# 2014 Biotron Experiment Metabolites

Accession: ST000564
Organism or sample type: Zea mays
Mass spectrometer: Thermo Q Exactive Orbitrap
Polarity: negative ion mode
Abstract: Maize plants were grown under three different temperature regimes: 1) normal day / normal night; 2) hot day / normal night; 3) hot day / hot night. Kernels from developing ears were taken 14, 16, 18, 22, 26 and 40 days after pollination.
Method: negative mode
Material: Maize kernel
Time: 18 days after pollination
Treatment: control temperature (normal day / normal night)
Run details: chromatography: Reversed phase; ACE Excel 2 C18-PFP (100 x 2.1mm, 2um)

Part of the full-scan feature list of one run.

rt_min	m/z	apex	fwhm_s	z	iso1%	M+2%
9.58	214.144	1.5e5	4	-	-	-
9.58	529.191	5.7e4	5	-	-	-
9.60	379.152	2.5e5	4	1	23	29
9.60	401.134	1.5e5	5	1	15	31
9.60	615.126	6.8e4	6	-	-	-
9.60	463.137	5.3e4	4	-	-	-
9.60	511.088	3.8e4	3	-	-	-
9.60	547.138	2.3e5	4	1	27	6
9.60	687.361	2.0e5	2	1	40	13
9.60	473.134	1.9e5	4	1	22	-
9.60	709.343	1.4e5	3	1	36	13
9.60	541.120	1.2e5	5	1	24	-
9.60	441.153	1.1e5	3	1	23	-
9.60	469.122	6.8e4	5	1	23	36
9.60	609.108	6.3e4	5	1	22	-
9.60	443.101	6.1e4	3	1	27	-
9.60	777.329	4.1e4	3	1	47	-
9.61	227.093	8.8e4	5	-	-	-
9.63	96.960	2.0e5	3	-	-	-
9.64	140.986	6.1e4	2	-	-	-
9.64	197.963	5.8e4	78	-	-	-
9.65	89.024	1.8e5	6	-	-	-
9.65	574.157	7.7e4	5	1	30	-
9.65	112.973	6.6e4	5	-	-	-
9.66	75.008	1.1e5	7	-	-	-
9.68	92.007	2.1e5	32	-	-	-
9.68	140.986	6.7e4	8	-	-	-
9.69	243.123	3.5e4	4	-	-	-
9.71	96.960	2.0e5	4	-	-	-
9.71	303.135	8.7e4	5	1	18	-
9.72	89.024	1.7e5	2	-	-	-
9.72	227.129	5.4e4	6	1	17	-
9.77	112.953	5.7e4	22	-	-	-
9.78	101.024	7.5e4	17	-	-	-
9.79	96.960	2.0e5	5	-	-	-
9.80	112.972	8.7e4	17	-	-	-
9.80	237.113	8.6e4	5	1	14	-
9.80	90.994	4.6e4	29	-	-	-
9.81	129.019	4.0e4	8	-	-	-
9.82	96.960	1.9e5	2	-	-	-
9.82	159.103	4.7e4	6	-	-	-
9.82	140.986	7.0e4	3	-	-	-
9.84	189.113	1.6e5	15	-	-	-
9.84	257.100	4.3e4	16	-	-	-
9.85	455.072	5.8e4	5	-	-	-
9.85	113.018	5.6e4	17	-	-	-
9.86	75.008	1.1e5	20	-	-	-
9.86	140.986	6.6e4	2	-	-	-
9.87	96.960	2.0e5	3	-	-	-
9.87	112.860	3.4e4	2	-	-	-
9.87	171.103	1.5e5	15	-	-	-
9.87	113.110	4.0e4	9	-	-	-
9.87	144.045	3.9e4	11	-	-	-
9.90	510.231	3.6e4	4	1	33	-
9.91	442.245	1.4e5	4	1	24	-
9.91	106.041	3.3e4	3	-	-	-
9.92	439.186	3.5e4	4	1	31	-
9.93	474.216	5.0e4	4	-	-	-
9.93	112.960	3.3e4	7	-	-	-
9.93	146.961	1.8e5	23	-	-	-
9.94	96.960	2.2e5	8	-	-	-
9.94	89.024	1.9e5	16	1	5	-
9.94	697.418	4.5e4	4	1	40	-
9.94	140.986	7.5e4	6	-	-	-
9.97	201.113	3.4e5	4	1	11	-
9.97	223.095	8.9e4	4	1	14	-
9.97	182.977	3.6e4	321	-	-	-
9.97	287.056	1.1e5	5	1	17	-
9.98	170.944	1.1e5	154	-	-	-
10.00	630.144	4.0e4	4	-	-	-
10.00	562.157	2.0e5	4	1	29	7
10.01	91.012	5.9e4	2	-	-	-
10.01	409.176	4.0e4	5	1	27	-
10.01	624.157	7.8e4	4	1	28	-
10.01	646.138	5.3e4	4	1	29	-
10.02	578.151	2.1e5	4	1	35	-
10.02	129.019	3.6e4	7	-	-	-
10.03	228.994	3.7e5	35	-	-	-
10.03	337.119	8.1e4	4	1	30	-
10.03	383.125	3.9e4	4	-	-	-
10.03	317.066	9.8e4	5	1	19	-
10.05	112.960	3.4e4	2	-	-	-
10.06	101.024	8.2e4	23	-	-	-
10.07	183.992	4.3e4	30	-	-	-
10.07	91.013	5.6e4	3	-	-	-
10.08	241.108	4.5e4	6	-	-	-
10.08	239.092	3.7e4	5	-	-	-
10.09	137.024	2.4e5	10	1	7	-
10.09	96.960	2.1e5	4	-	-	-
10.09	154.996	6.9e4	243	-	-	-
10.09	90.994	4.4e4	8	-	-	-
10.09	195.102	3.5e4	5	-	-	-
10.10	205.012	5.2e4	10	-	-	-
10.11	454.244	8.7e4	4	1	25	-
10.11	112.953	5.4e4	9	-	-	-
10.12	129.019	4.2e4	16	-	-	-
10.15	228.160	2.2e5	5	1	12	-
10.16	146.961	1.8e5	15	-	-	-
10.16	173.118	3.4e4	5	-	-	-
10.17	347.244	4.8e4	4	1	24	-
10.17	96.960	2.1e5	9	-	-	-
10.17	75.008	1.1e5	6	-	-	-
10.20	381.028	5.9e4	4	-	-	-
10.21	90.994	4.8e4	7	-	-	-
10.22	129.976	1.6e5	121	-	-	-
10.22	347.109	1.0e5	4	1	20	-
10.22	295.985	4.9e4	6	-	-	-
10.23	449.276	3.7e4	7	1	23	-
10.23	279.121	3.3e4	4	-	-	-
10.23	211.134	5.2e4	5	-	-	-
10.24	75.008	1.0e5	8	-	-	-
10.25	113.017	5.2e4	6	-	-	-
10.27	586.218	1.3e5	4	1	36	-
10.27	514.219	1.1e5	5	1	31	32
10.27	654.207	8.0e4	4	1	31	-
10.27	155.071	5.0e4	8	-	-	-
10.27	796.197	4.0e4	2	-	-	-
10.27	556.184	3.6e4	4	1	42	-
10.28	660.224	1.6e5	4	1	35	4
10.28	913.530	1.4e5	2	1	51	16
10.28	935.511	8.8e4	2	1	51	16
10.28	554.238	6.6e4	4	1	28	-
10.28	728.209	5.5e4	4	-	-	-
10.28	582.207	4.2e4	4	1	35	45
10.28	576.219	3.4e4	5	1	45	-
10.30	92.007	2.1e5	16	-	-	-
10.30	239.092	1.0e5	7	1	16	-
10.31	113.018	5.0e4	3	-	-	-
10.33	112.954	5.2e4	8	-	-	-
10.34	101.024	7.4e4	2	-	-	-
10.35	347.244	3.9e4	4	-	-	-
10.35	78.958	3.3e4	129	-	-	-
10.36	93.007	1.1e5	146	-	-	-
10.36	138.020	9.3e4	20	-	-	-
10.36	181.087	5.3e4	6	1	14	-
10.36	184.916	3.8e4	163	-	-	-
10.37	227.090	5.4e4	6	-	-	-
10.37	159.103	1.9e5	7	1	9	-
10.38	96.960	2.1e5	18	-	-	-
10.38	264.012	4.3e4	8	-	-	-
10.38	146.961	1.7e5	6	-	-	-
10.39	213.113	4.5e4	5	-	-	-
10.40	193.087	4.7e4	7	-	-	-
10.41	607.155	3.3e5	5	1	32	9
10.41	75.008	1.0e5	15	-	-	-
10.41	494.164	5.7e4	5	1	22	-
10.42	529.139	6.9e4	5	1	37	37
10.42	675.143	6.0e4	4	1	31	-
10.44	493.162	1.5e5	6	-	-	-
10.46	142.996	5.4e4	129	-	-	-
10.47	101.024	8.7e4	13	-	-	-
10.47	100.004	6.7e4	118	-	-	-
10.50	146.961	1.8e5	21	-	-	-
10.51	129.019	4.2e4	40	-	-	-
10.53	211.097	4.4e4	5	-	-	-
10.55	237.111	8.5e4	4	-	-	-
10.56	215.129	3.2e5	4	1	11	-
10.57	160.976	4.0e4	125	-	-	-
10.58	113.016	4.3e4	1	-	-	-
10.59	287.056	4.0e5	5	1	17	-
10.59	355.043	5.3e4	4	-	-	-
10.59	333.061	6.2e4	4	1	17	-
10.60	494.164	4.8e4	5	-	-	-
10.61	493.162	1.4e5	5	-	-	-
10.61	607.155	1.0e5	6	-	-	-
10.61	301.072	5.3e4	5	1	25	-
10.62	113.018	4.7e4	3	-	-	-
10.64	397.220	1.4e5	7	1	28	-
10.64	465.207	4.1e4	7	-	-	-
10.64	168.030	3.8e4	11	-	-	-
10.65	180.079	4.6e4	5	-	-	-
10.66	102.949	4.7e4	75	-	-	-
10.66	173.118	7.7e4	5	-	-	-
10.66	203.129	3.5e4	22	-	-	-
10.67	83.036	3.9e4	249	-	-	-
10.67	96.960	2.0e5	5	-	-	-
10.68	333.022	2.4e5	5	1	11	4
10.68	114.990	1.8e5	565	-	-	-
10.69	146.923	4.0e4	171	-	-	-
10.69	92.007	2.1e5	18	-	-	-
10.69	310.163	1.7e5	4	1	19	-
10.70	449.276	1.3e5	5	1	23	-
10.70	378.151	4.8e4	4	-	-	-
10.70	254.917	4.2e4	144	-	-	-
10.70	225.113	4.2e4	7	-	-	-
10.74	96.960	2.1e5	4	-	-	-
10.74	225.150	1.2e5	5	1	16	-
10.75	267.087	8.2e4	6	-	-	-
10.75	169.087	6.6e4	6	-	-	-
10.76	75.008	9.7e4	7	-	-	-
10.76	269.139	3.7e4	5	-	-	-
10.78	146.961	1.6e5	6	-	-	-
10.80	374.906	5.1e4	154	-	-	-
10.82	111.020	1.6e5	145	-	-	-
10.85	96.960	2.1e5	7	-	-	-
10.85	113.017	6.3e4	7	-	-	-
10.85	227.128	5.2e4	6	1	19	-
10.86	113.110	4.3e4	6	-	-	-
10.86	250.965	3.9e4	204	-	-	-
10.87	75.008	9.9e4	5	-	-	-
10.88	170.944	1.1e5	10	-	-	-
10.90	146.961	1.6e5	22	-	-	-
10.91	460.193	7.2e4	4	1	21	-
10.91	165.979	4.7e4	6	-	-	-
10.91	146.923	3.9e4	108	-	-	-
10.92	392.205	2.1e5	4	1	22	-
10.93	112.973	9.1e4	3	-	-	-
10.96	75.008	9.7e4	6	-	-	-
10.97	394.226	5.9e4	5	-	-	-
10.97	412.967	3.6e4	5	-	-	-
10.98	96.960	2.1e5	7	-	-	-
10.98	92.007	2.0e5	26	-	-	-
10.98	198.078	4.8e4	5	-	-	-
10.99	280.983	2.5e5	7	1	7	-
10.99	84.990	7.5e4	242	-	-	-
10.99	101.024	9.6e4	39	-	-	-
11.02	192.929	5.4e4	232	-	-	-
11.02	96.960	2.1e5	5	-	-	-
11.03	309.171	5.2e4	6	1	27	-
11.03	104.954	2.3e5	483	-	-	-
11.03	409.019	7.6e4	5	1	21	-
11.04	91.013	4.7e4	17	-	-	-
11.06	420.906	4.3e4	113	-	-	-
11.06	129.019	4.4e4	11	-	-	-
11.07	113.016	5.6e4	3	-	-	-
11.08	112.954	5.6e4	7	-	-	-
11.08	207.103	3.9e4	5	-	-	-
11.10	313.238	3.9e4	4	-	-	-
11.10	345.228	3.4e4	11	-	-	-
11.11	251.126	8.0e4	4	-	-	-
11.11	229.144	2.9e5	5	1	14	-
11.11	360.135	3.9e4	4	-	-	-
11.12	75.008	1.0e5	9	-	-	-
11.12	249.964	9.8e4	328	-	-	-
11.12	96.960	2.0e5	3	-	-	-
11.12	113.110	3.8e4	4	-	-	-
11.14	113.016	5.2e4	9	-	-	-
11.14	394.226	6.2e4	6	1	20	-
11.16	75.008	9.9e4	13	-	-	-
11.17	683.438	6.3e4	4	1	45	-
11.17	465.207	5.1e4	6	1	23	-
11.17	283.041	3.3e4	5	-	-	-
11.18	140.986	9.8e4	75	-	-	-
11.18	112.972	8.0e4	5	-	-	-
11.18	194.095	6.7e4	4	-	-	-
11.19	397.219	1.8e5	5	1	18	-
11.19	112.982	1.5e5	84	-	-	-
11.19	173.118	1.2e5	9	-	-	-
11.19	449.276	8.5e4	5	1	32	-
11.19	331.082	8.3e4	5	1	22	-
11.20	241.105	4.0e4	7	-	-	-
11.21	96.960	2.1e5	5	-	-	-
11.22	113.989	4.1e5	631	-	-	-
11.22	247.059	3.7e5	5	1	11	-
11.23	181.087	8.9e4	6	1	15	-
11.24	180.079	3.1e5	7	1	13	-
11.24	113.110	3.8e4	4	-	-	-
11.25	315.046	6.2e4	6	1	16	-
11.25	101.024	8.1e4	2	-	-	-
11.25	301.202	3.9e4	6	-	-	-
11.27	112.972	9.3e4	9	-	-	-
11.27	90.994	4.4e4	27	-	-	-
11.27	112.960	3.5e4	8	-	-	-
11.27	327.217	2.2e5	12	1	25	-
11.28	113.017	5.9e4	5	-	-	-
11.28	395.205	5.0e4	9	-	-	-
11.28	281.003	3.4e4	10	-	-	-
11.28	96.960	2.1e5	12	-	-	-
11.29	140.986	1.0e5	7	-	-	-
11.29	93.007	1.0e5	55	-	-	-
11.30	129.019	4.2e4	9	-	-	-
11.31	819.234	6.5e4	10	1	53	-
11.31	237.074	7.9e4	4	-	-	-
11.32	169.087	2.9e5	5	1	11	-
11.32	146.961	1.4e5	9	-	-	-
11.33	457.067	4.4e4	9	-	-	-
11.34	369.059	9.3e4	4	1	16	-
11.34	211.134	3.7e4	8	-	-	-
11.34	603.149	3.6e4	4	1	33	-
11.36	170.944	1.1e5	146	-	-	-
11.36	101.024	7.9e4	4	-	-	-
11.36	113.018	4.3e4	12	-	-	-
11.37	116.928	3.1e5	598	-	-	-
11.37	238.932	1.6e5	343	-	-	-
11.37	140.986	9.9e4	2	-	-	-
11.38	128.960	4.9e4	482	-	-	-
11.38	217.144	3.6e4	14	-	-	-
11.38	113.011	3.3e4	10	-	-	-
11.39	306.919	1.1e5	216	-	-	-
11.39	75.008	9.7e4	2	-	-	-
11.40	146.961	1.4e5	4	-	-	-
11.40	127.015	1.0e5	184	-	-	-
11.40	113.017	6.3e4	16	-	-	-
11.41	92.007	2.1e5	14	-	-	-
11.41	101.024	8.6e4	5	-	-	-
11.41	452.922	1.3e5	220	-	-	-
11.42	317.951	5.3e4	223	-	-	-
11.42	113.016	4.5e4	12	-	-	-
11.42	188.951	2.0e5	7	1	11	66
11.42	256.939	9.5e4	7	1	10	60
11.42	199.097	6.8e4	5	-	-	-
11.42	113.110	4.2e4	8	-	-	-
11.42	112.860	3.4e4	2	-	-	-
11.42	374.254	3.4e4	6	-	-	-
11.44	187.134	7.7e4	5	-	-	-
11.44	251.092	4.2e4	4	-	-	-
11.44	146.961	1.3e5	1	-	-	-
11.46	129.019	4.0e4	11	-	-	-
11.48	75.008	1.0e5	10	-	-	-
11.50	259.191	6.8e4	5	1	17	-
11.52	221.082	1.5e5	9	1	14	-
11.53	289.069	4.2e4	9	-	-	-
11.53	146.961	1.3e5	7	-	-	-
11.54	384.935	2.9e5	224	-	-	-
11.54	395.211	7.2e4	5	1	22	-
11.54	681.422	3.4e4	4	1	41	-
11.54	447.134	3.6e4	5	-	-	-
11.56	315.182	8.8e4	5	1	21	-
11.57	96.960	2.0e5	13	-	-	-
11.58	140.986	1.0e5	13	-	-	-
11.60	146.961	1.2e5	2	-	-	-
11.61	171.103	5.6e4	10	-	-	-
11.62	265.142	1.1e5	4	1	18	-
11.63	308.916	3.8e4	102	-	-	-
11.63	333.129	3.5e4	4	-	-	-
11.64	129.019	4.1e4	14	-	-	-
11.65	330.979	1.3e5	9	-	-	-
11.65	387.286	1.1e5	6	-	-	-
11.65	247.059	8.2e4	6	1	16	-
11.65	357.092	3.3e4	4	-	-	-
11.66	96.960	2.0e5	8	-	-	-
11.66	75.008	9.2e4	5	-	-	-
11.66	117.929	4.2e4	370	-	-	-
11.66	179.071	2.8e5	6	1	11	-
11.66	140.986	1.0e5	5	-	-	-
11.67	91.013	4.6e4	1	-	-	-
11.67	395.211	8.5e4	6	-	-	-
11.67	112.954	6.1e4	9	-	-	-
11.69	146.961	1.2e5	4	-	-	-
11.70	101.024	9.1e4	16	-	-	-
11.71	113.018	5.8e4	2	-	-	-
11.71	142.982	4.5e4	37	-	-	-
11.72	270.207	5.1e4	3	-	-	-
11.72	75.008	9.3e4	13	-	-	-
11.73	113.016	5.1e4	2	-	-	-
11.73	112.953	5.7e4	2	-	-	-
11.74	140.986	1.1e5	4	-	-	-
11.75	251.092	1.9e5	5	1	10	-
11.75	207.102	1.9e5	5	1	11	-
11.75	101.024	8.9e4	3	-	-	-
11.75	91.013	4.4e4	4	-	-	-
11.75	485.019	2.9e5	6	1	25	12
11.76	439.012	3.3e4	6	1	28	-
11.76	253.144	1.2e5	5	1	17	-
11.77	90.994	4.1e4	15	-	-	-
11.77	397.220	1.5e5	6	1	27	-
11.77	883.226	8.0e4	4	1	41	17
11.77	553.005	5.1e4	5	-	-	-
11.77	465.207	4.3e4	6	1	33	-
11.78	129.019	4.4e4	9	-	-	-
11.78	321.131	3.7e4	6	-	-	-
11.79	113.017	5.6e4	3	-	-	-
11.80	285.207	8.0e4	5	1	17	-
11.82	588.897	3.6e4	157	-	-	-
11.83	96.960	2.0e5	9	-	-	-
11.85	749.409	8.2e4	4	1	55	-
11.85	205.087	5.0e4	7	-	-	-
11.86	331.249	7.8e4	9	-	-	-
11.87	113.016	4.0e4	2	-	-	-
11.88	311.186	9.0e4	5	-	-	-
11.88	193.087	6.6e4	4	-	-	-
11.89	112.954	6.1e4	6	-	-	-
11.91	112.972	9.2e4	9	-	-	-
11.91	101.024	8.3e4	9	-	-	-
11.92	255.121	3.4e4	8	-	-	-
11.93	331.042	6.9e4	6	1	13	-
11.93	360.275	5.7e4	7	1	26	-
11.93	313.165	4.2e4	5	1	23	-
11.95	187.134	1.1e5	9	-	-	-
11.95	287.223	5.8e4	6	-	-	-
11.97	140.986	1.1e5	15	-	-	-
11.97	113.017	6.2e4	9	-	-	-
11.97	241.144	3.7e4	12	-	-	-
11.97	255.160	3.4e4	5	-	-	-
11.98	96.960	2.0e5	14	-	-	-
11.98	113.110	4.4e4	13	-	-	-
11.98	112.860	3.4e4	5	-	-	-
11.99	101.024	9.0e4	19	-	-	-
11.99	112.953	4.5e4	3	-	-	-
12.00	231.160	3.3e4	14	-	-	-
12.01	285.207	1.1e5	6	1	23	-
12.01	142.982	4.8e4	15	-	-	-
12.01	90.994	4.6e4	8	-	-	-
12.01	307.155	3.5e4	5	-	-	-
12.04	129.019	5.0e4	6	-	-	-
12.04	593.272	9.8e4	3	1	29	-
12.05	112.954	5.6e4	5	-	-	-
12.07	75.008	9.8e4	11	-	-	-
12.07	285.117	9.9e4	5	1	18	-
12.07	431.338	3.5e4	4	1	30	-
